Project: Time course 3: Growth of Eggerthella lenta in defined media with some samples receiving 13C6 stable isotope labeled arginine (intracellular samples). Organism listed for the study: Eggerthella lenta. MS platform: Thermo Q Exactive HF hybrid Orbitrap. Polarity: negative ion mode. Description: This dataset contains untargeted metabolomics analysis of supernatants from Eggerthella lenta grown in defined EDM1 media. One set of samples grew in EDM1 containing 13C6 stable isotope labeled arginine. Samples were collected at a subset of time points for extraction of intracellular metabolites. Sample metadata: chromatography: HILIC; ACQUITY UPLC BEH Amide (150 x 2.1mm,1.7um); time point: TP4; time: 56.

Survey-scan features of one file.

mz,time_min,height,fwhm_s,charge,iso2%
375.879,7.54,2.0e4,11,-,-
310.842,7.54,1.9e4,13,-,-
170.871,7.54,1.7e4,13,-,-
121.944,7.54,1.4e4,6,-,-
236.871,7.54,1.3e4,11,-,-
116.953,7.55,5.0e4,10,-,-
115.927,7.55,4.5e4,15,-,-
142.982,7.55,2.9e4,22,-,-
118.933,7.55,2.7e4,4,-,-
234.872,7.55,2.0e4,17,-,-
171.947,7.56,4.8e4,18,-,-
128.062,7.56,1.9e4,37,-,-
337.888,7.56,1.2e4,7,-,-
102.957,7.58,5.3e4,12,-,-
119.947,7.58,3.3e4,10,-,-
172.958,7.59,1.1e5,4,-,-
218.963,7.59,6.9e4,4,-,-
326.904,7.59,6.4e4,10,-,-
272.884,7.59,4.5e4,3,-,-
332.922,7.59,2.8e4,5,-,-
98.972,7.59,2.6e4,14,-,-
264.935,7.59,2.3e4,10,-,-
254.927,7.59,2.0e4,3,-,-
197.963,7.59,2.0e4,8,-,-
252.904,7.59,2.0e4,11,-,-
396.892,7.59,1.5e4,7,-,-
421.884,7.59,1.4e4,10,-,-
232.945,7.59,1.4e4,6,-,-
129.976,7.60,1.9e5,5,-,-
394.891,7.60,5.7e4,5,-,-
371.901,7.60,2.3e4,6,-,-
400.910,7.60,2.1e4,3,-,-
536.885,7.60,1.4e4,15,-,-
322.914,7.60,1.4e4,6,-,-
320.891,7.61,3.0e4,4,-,-
342.874,7.61,2.1e4,5,-,-
468.897,7.61,1.8e4,6,-,-
278.026,7.61,1.5e4,10,-,-
256.044,7.61,1.3e4,8,-,-
316.042,7.62,4.6e4,5,-,-
248.054,7.62,3.1e4,5,-,-
112.981,7.62,2.7e4,3,-,-
452.016,7.62,2.2e4,3,-,-
384.029,7.62,1.6e4,5,-,-
346.014,7.62,1.6e4,5,-,-
655.980,7.63,1.5e4,5,-,-
520.004,7.63,1.5e4,3,-,-
250.965,7.63,1.4e4,11,-,-
115.899,7.64,1.6e5,16,-,-
144.932,7.64,2.8e4,13,-,-
117.043,7.64,2.4e4,21,-,-
128.062,7.64,1.9e4,21,-,-
144.934,7.64,1.7e4,3,-,-
115.944,7.66,1.3e5,15,1,-
792.862,7.66,9.4e4,5,-,-
115.916,7.66,6.3e4,5,-,-
202.929,7.66,6.2e4,4,-,-
146.046,7.66,4.4e4,42,-,-
622.892,7.66,4.1e4,5,-,-
826.855,7.66,2.9e4,4,-,-
725.877,7.66,2.7e4,6,-,-
116.997,7.66,2.1e4,21,-,-
84.991,7.66,1.9e4,6,-,-
100.939,7.66,1.6e4,4,-,-
723.967,7.66,1.4e4,6,-,-
758.868,7.67,5.6e4,5,-,-
112.982,7.68,4.7e4,5,-,-
894.843,7.68,1.3e4,4,-,-
657.388,7.68,1.2e4,4,-,-
656.886,7.69,1.8e5,5,1,6
724.874,7.69,1.4e5,5,-,-
690.880,7.69,6.2e4,5,-,-
860.849,7.69,4.5e4,5,-,-
181.977,7.69,1.6e4,10,-,-
115.570,7.69,1.3e4,9,-,-
215.997,7.70,1.1e5,6,-,-
188.057,7.70,9.9e4,10,1,-
172.007,7.70,7.0e4,6,-,-
249.964,7.70,3.8e4,10,-,-
187.073,7.70,3.4e4,9,-,-
283.958,7.70,1.6e4,9,-,-
160.062,7.70,1.2e4,8,-,-
216.099,7.71,4.6e4,10,-,-
376.058,7.71,4.1e4,3,-,-
378.073,7.71,3.9e4,3,-,-
260.994,7.71,2.9e4,4,-,-
332.068,7.71,2.6e4,4,-,-
286.958,7.71,1.6e4,5,-,-
454.928,7.71,1.4e4,8,-,-
129.976,7.72,1.5e5,3,-,-
330.052,7.72,4.6e4,3,-,-
287.956,7.72,2.2e4,3,-,-
445.116,7.72,2.1e4,3,-,-
184.059,7.72,2.1e4,6,-,-
128.009,7.72,1.9e4,18,-,-
85.947,7.72,1.5e4,9,-,-
478.849,7.72,1.5e4,5,-,-
328.037,7.72,1.4e4,3,-,-
174.926,7.74,1.2e5,28,1,-
114.056,7.74,6.1e4,6,-,-
198.994,7.74,5.8e4,6,-,-
90.988,7.74,5.4e4,8,-,-
181.072,7.74,3.1e4,7,-,-
289.957,7.74,2.3e4,8,-,-
342.873,7.74,2.3e4,10,-,-
209.067,7.74,2.0e4,4,-,-
410.862,7.74,1.9e4,11,-,-
103.920,7.74,1.8e4,3,-,-
186.888,7.74,1.6e4,5,-,-
374.907,7.74,1.6e4,6,-,-
171.932,7.75,5.7e4,29,-,-
530.866,7.75,2.2e4,8,-,-
333.938,7.75,2.1e4,12,-,-
117.056,7.75,1.7e4,14,-,-
469.913,7.75,1.3e4,6,-,-
129.936,7.76,1.6e5,11,-,-
394.891,7.76,1.3e5,8,1,-
130.937,7.76,1.8e4,9,-,-
322.914,7.76,1.6e4,11,-,-
401.926,7.76,1.6e4,9,-,-
201.049,7.76,1.5e4,3,-,-
142.982,7.76,1.4e4,17,-,-
147.947,7.76,1.4e4,27,-,-
262.002,7.76,1.2e4,14,-,-
326.904,7.77,1.1e5,23,-,-
132.868,7.77,8.7e4,25,-,-
134.865,7.77,5.8e4,26,-,-
462.879,7.77,3.9e4,6,-,-
211.001,7.77,3.5e4,5,-,-
136.863,7.77,2.7e4,25,-,-
238.932,7.77,2.2e4,10,-,-
306.919,7.77,1.9e4,8,-,-
371.901,7.77,1.5e4,14,-,-
598.854,7.77,1.5e4,8,-,-
264.935,7.77,1.4e4,16,-,-
259.987,7.77,1.4e4,8,-,-
146.939,7.79,1.8e5,7,-,-
112.964,7.79,4.0e4,6,-,-
254.927,7.79,2.0e4,7,-,-
265.951,7.79,1.8e4,10,-,-
316.875,7.79,1.4e4,8,-,-
128.062,7.79,1.2e4,28,-,-
98.907,7.80,2.0e4,7,-,-
175.036,7.81,2.5e4,2,-,-
257.995,7.81,2.1e4,20,-,-
396.892,7.81,2.0e4,24,-,-
132.030,7.81,1.8e4,37,-,-
236.953,7.82,1.9e4,24,-,-
146.969,7.82,1.8e4,4,-,-
197.963,7.83,6.6e4,25,-,-
147.000,7.83,1.5e4,7,-,-
175.018,7.85,1.1e5,4,-,-
102.957,7.85,5.6e4,26,-,-
91.020,7.85,5.1e4,9,-,-
259.996,7.85,3.3e4,4,-,-
104.954,7.85,1.9e4,20,-,-
232.945,7.85,1.9e4,26,-,-
243.006,7.85,1.4e4,4,-,-
330.899,7.85,1.4e4,25,-,-
101.981,7.86,1.3e4,20,-,-
195.906,7.88,6.3e4,26,1,-
194.924,7.88,2.8e4,25,-,-
408.824,7.88,1.7e4,21,-,-
472.834,7.88,1.4e4,24,-,-
135.011,7.88,1.3e4,11,-,-
258.916,7.89,8.2e4,26,-,-
118.924,7.89,8.0e4,28,-,-
144.892,7.89,4.4e4,7,-,-
61.980,7.89,1.9e4,9,-,-
196.903,7.89,1.7e4,24,-,-
312.836,7.91,5.4e4,15,-,-
100.915,7.91,5.1e4,15,-,-
285.909,7.91,3.4e4,21,-,-
100.937,7.91,2.0e4,14,-,-
189.932,7.91,1.7e4,26,-,-
225.897,7.91,1.6e4,25,-,-
164.898,7.91,1.4e4,25,-,-
163.897,7.92,1.3e5,25,-,-
223.909,7.92,1.0e5,26,-,-
207.931,7.92,2.9e4,29,-,-
183.934,7.92,1.7e4,14,-,-
192.929,7.93,6.9e4,26,-,-
165.894,7.93,4.4e4,25,-,-
100.914,7.93,4.4e4,12,-,-
144.930,7.93,2.7e4,9,-,-
215.869,7.93,1.4e4,23,-,-
118.051,7.94,1.3e5,15,-,-
115.897,7.94,8.3e4,9,-,-
184.916,7.94,5.9e4,27,-,-
229.901,7.94,5.7e4,20,-,-
135.895,7.94,5.0e4,19,-,-
335.891,7.94,4.8e4,21,-,-
180.900,7.94,4.1e4,24,-,-
328.904,7.94,3.2e4,25,-,-
256.846,7.94,2.9e4,23,1,-
239.903,7.94,2.3e4,25,-,-
192.911,7.94,1.8e4,46,-,-
191.932,7.94,1.6e4,7,-,-
173.884,7.94,1.4e4,21,-,-
199.969,7.96,4.3e4,3,-,-
90.987,7.97,4.3e4,2,-,-
252.904,7.97,2.0e4,25,-,-
148.919,7.97,1.8e4,43,-,-
386.842,7.97,1.8e4,14,-,-
116.932,7.97,1.6e4,6,-,-
123.009,7.97,1.5e4,5,-,-
336.859,7.97,1.4e4,12,-,-
89.005,7.97,1.3e4,28,-,-
144.933,7.97,1.2e4,13,-,-
130.051,7.98,1.4e5,8,-,-
115.943,7.98,7.9e4,8,-,-
91.019,7.98,4.8e4,7,-,-
100.952,7.98,4.3e4,15,-,-
102.949,7.98,4.3e4,27,-,-
119.908,7.98,4.2e4,25,-,-
144.955,7.98,3.8e4,15,-,-
116.951,7.98,3.2e4,22,-,-
200.859,7.98,3.1e4,15,-,-
100.930,7.98,2.1e4,9,-,-
275.906,7.98,1.4e4,22,-,-
121.905,7.98,1.4e4,26,-,-
209.919,7.98,1.3e4,17,-,-
90.934,7.99,2.3e4,21,-,-
132.900,7.99,2.1e4,18,-,-
146.998,7.99,1.8e4,20,-,-
100.938,7.99,1.8e4,7,-,-
115.944,8.00,7.1e4,14,-,-
100.935,8.00,4.4e4,8,-,-
100.953,8.00,3.7e4,11,-,-
224.909,8.00,2.2e4,24,-,-
146.939,8.02,2.0e5,4,1,5
128.960,8.02,3.5e4,19,-,-
115.916,8.02,3.1e4,17,-,-
325.862,8.02,2.1e4,18,-,-
61.980,8.02,2.0e4,8,-,-
91.000,8.02,1.8e4,7,-,-
189.921,8.02,1.5e4,26,-,-
136.892,8.03,1.3e5,19,-,-
130.051,8.03,1.3e5,9,-,-
177.903,8.03,1.1e5,25,-,-
273.891,8.03,6.8e4,25,-,-
287.052,8.03,6.3e4,4,-,-
199.851,8.03,3.4e4,20,-,-
214.880,8.03,3.1e4,15,-,-
188.933,8.03,2.9e4,31,-,-
260.916,8.03,2.5e4,25,-,-
137.892,8.03,2.1e4,15,-,-
178.903,8.03,2.0e4,23,-,-
264.882,8.03,1.9e4,15,-,-
174.887,8.03,1.6e4,18,-,-
343.894,8.03,1.4e4,22,-,-
353.896,8.03,1.4e4,17,-,-
141.002,8.03,1.4e4,20,-,-
267.848,8.03,1.4e4,18,-,-
234.872,8.03,1.3e4,18,-,-
115.899,8.04,8.0e4,8,-,-
144.892,8.04,3.9e4,14,-,-
275.880,8.04,2.1e4,18,-,-
144.930,8.04,2.0e4,17,-,-
313.837,8.04,1.4e4,16,-,-
116.933,8.04,1.4e4,11,-,-
154.966,8.05,1.4e5,3,-,-
207.919,8.05,3.4e4,20,-,-
115.917,8.06,2.8e4,4,-,-
274.891,8.06,1.7e4,12,-,-
100.930,8.06,1.6e4,12,-,-
155.866,8.08,1.4e4,15,-,-
196.895,8.09,2.5e4,16,-,-
265.851,8.09,2.2e4,15,-,-
78.959,8.09,1.6e4,18,-,-
237.871,8.09,1.3e4,16,-,-
206.906,8.09,1.2e4,24,-,-
129.976,8.13,1.8e5,3,-,-
215.877,8.13,6.2e4,18,-,-
167.837,8.13,1.8e4,7,-,-
243.900,8.13,1.5e4,8,-,-
170.871,8.13,1.3e4,23,-,-
317.830,8.13,1.3e4,12,-,-
162.839,8.13,1.3e4,5,-,-
255.822,8.14,2.4e4,12,-,-
121.944,8.14,2.4e4,23,-,-
169.834,8.14,1.8e4,12,-,-
315.834,8.14,1.7e4,12,-,-
187.861,8.14,1.5e4,10,-,-
159.887,8.14,1.5e4,16,-,-
213.880,8.15,1.5e5,18,-,-
201.906,8.15,6.1e4,22,-,-
161.914,8.15,3.9e4,18,-,-
257.819,8.15,2.3e4,12,-,-
367.907,8.15,1.6e4,28,-,-
196.877,8.15,1.4e4,11,-,-
229.874,8.15,1.4e4,26,-,-
160.936,8.16,7.0e4,23,-,-
316.910,8.16,2.6e4,10,-,-
189.997,8.16,2.3e4,3,-,-
146.933,8.16,2.3e4,24,-,-
159.939,8.16,2.2e4,44,-,-
240.871,8.16,2.0e4,23,-,-
147.000,8.16,1.5e4,4,-,-
238.870,8.16,1.3e4,3,-,-
216.854,8.17,5.1e4,25,-,-
171.947,8.17,4.1e4,16,-,-
126.031,8.17,1.9e4,3,-,-
247.990,8.17,1.8e4,6,-,-
171.911,8.17,1.6e4,12,-,-
89.025,8.19,2.0e5,15,-,-
130.051,8.19,1.6e5,21,-,-
176.010,8.19,1.4e5,6,-,-
98.939,8.19,1.3e5,19,-,-
257.969,8.19,8.4e4,8,-,-
299.919,8.19,7.1e4,38,-,-
142.944,8.19,6.4e4,5,-,-
90.988,8.19,6.1e4,17,-,-
322.013,8.19,5.4e4,9,-,-
207.947,8.19,4.8e4,4,-,-
262.973,8.19,4.5e4,7,-,-
178.007,8.19,4.5e4,6,-,-
121.029,8.19,4.1e4,71,-,-
238.068,8.19,4.1e4,6,-,-
341.030,8.19,4.1e4,4,-,-
390.871,8.19,4.0e4,6,-,-
178.018,8.19,3.7e4,3,-,-
230.967,8.19,3.6e4,27,-,-
480.075,8.19,3.3e4,4,-,-
176.039,8.19,3.3e4,6,-,-
546.063,8.19,2.8e4,4,-,-
88.004,8.19,2.6e4,36,-,-
412.088,8.19,2.6e4,4,-,-
221.903,8.19,2.5e4,13,-,-
305.998,8.19,2.5e4,7,-,-
113.941,8.19,2.4e4,5,-,-
137.036,8.19,2.4e4,15,-,-
80.975,8.19,2.2e4,25,-,-
325.956,8.19,1.9e4,11,-,-
422.012,8.19,1.9e4,6,-,-
407.022,8.19,1.9e4,5,-,-
114.949,8.19,1.9e4,7,-,-
90.999,8.19,1.8e4,3,-,-
243.924,8.19,1.8e4,8,-,-
85.947,8.19,1.6e4,8,-,-
158.046,8.19,1.5e4,11,-,-
128.009,8.19,1.4e4,36,-,-
129.936,8.20,1.8e5,7,-,-
173.986,8.20,1.8e5,3,-,-
409.079,8.20,1.7e5,3,1,-
254.026,8.20,1.6e5,5,-,-
304.985,8.20,1.6e5,4,1,-
116.072,8.20,1.5e5,40,-,-
186.934,8.20,1.5e5,5,-,-
72.009,8.20,1.5e5,3,-,-
240.021,8.20,1.5e5,3,-,-
147.030,8.20,1.4e5,5,-,-
378.037,8.20,1.4e5,3,-,-
114.934,8.20,1.3e5,37,-,-
68.996,8.20,1.0e5,25,-,-
157.931,8.20,1.0e5,5,-,-
405.022,8.20,9.9e4,5,-,-
256.985,8.20,9.8e4,3,-,-
291.030,8.20,9.6e4,5,-,-
327.005,8.20,9.5e4,5,-,-
238.010,8.20,8.9e4,6,-,-
132.067,8.20,8.7e4,3,-,-
203.937,8.20,8.0e4,5,-,-
291.937,8.20,7.6e4,3,-,-
201.973,8.20,7.1e4,5,-,-
478.075,8.20,7.0e4,3,-,-
237.109,8.20,6.9e4,2,-,-
395.066,8.20,6.9e4,5,-,-
189.940,8.20,6.4e4,5,-,-
149.045,8.20,6.1e4,5,-,-
275.066,8.20,5.4e4,3,-,-
173.093,8.20,5.2e4,3,-,-
143.952,8.20,5.2e4,5,-,-
325.998,8.20,5.1e4,3,-,-
249.942,8.20,4.9e4,5,-,-
304.053,8.20,4.5e4,3,-,-
431.061,8.20,4.4e4,3,-,-
292.017,8.20,4.2e4,3,-,-
198.979,8.20,4.1e4,4,-,-
332.032,8.20,4.1e4,2,-,-
359.016,8.20,4.0e4,4,-,-
362.876,8.20,4.0e4,5,-,-
288.026,8.20,3.8e4,3,-,-
202.012,8.20,3.7e4,5,-,-
190.888,8.20,3.7e4,10,-,-
216.028,8.20,3.5e4,4,-,-
293.029,8.20,3.3e4,4,-,-
285.937,8.20,3.3e4,5,-,-
335.039,8.20,3.3e4,4,-,-
188.888,8.20,3.3e4,6,-,-
288.937,8.20,3.2e4,3,-,-
156.976,8.20,3.2e4,3,-,-
293.176,8.20,3.1e4,5,-,-
329.004,8.20,3.1e4,3,-,-
272.995,8.20,3.1e4,5,-,-
78.959,8.20,3.0e4,3,-,-
156.984,8.20,2.9e4,3,-,-
158.939,8.20,2.6e4,5,-,-
256.086,8.20,2.4e4,4,-,-
267.953,8.20,2.4e4,7,-,-
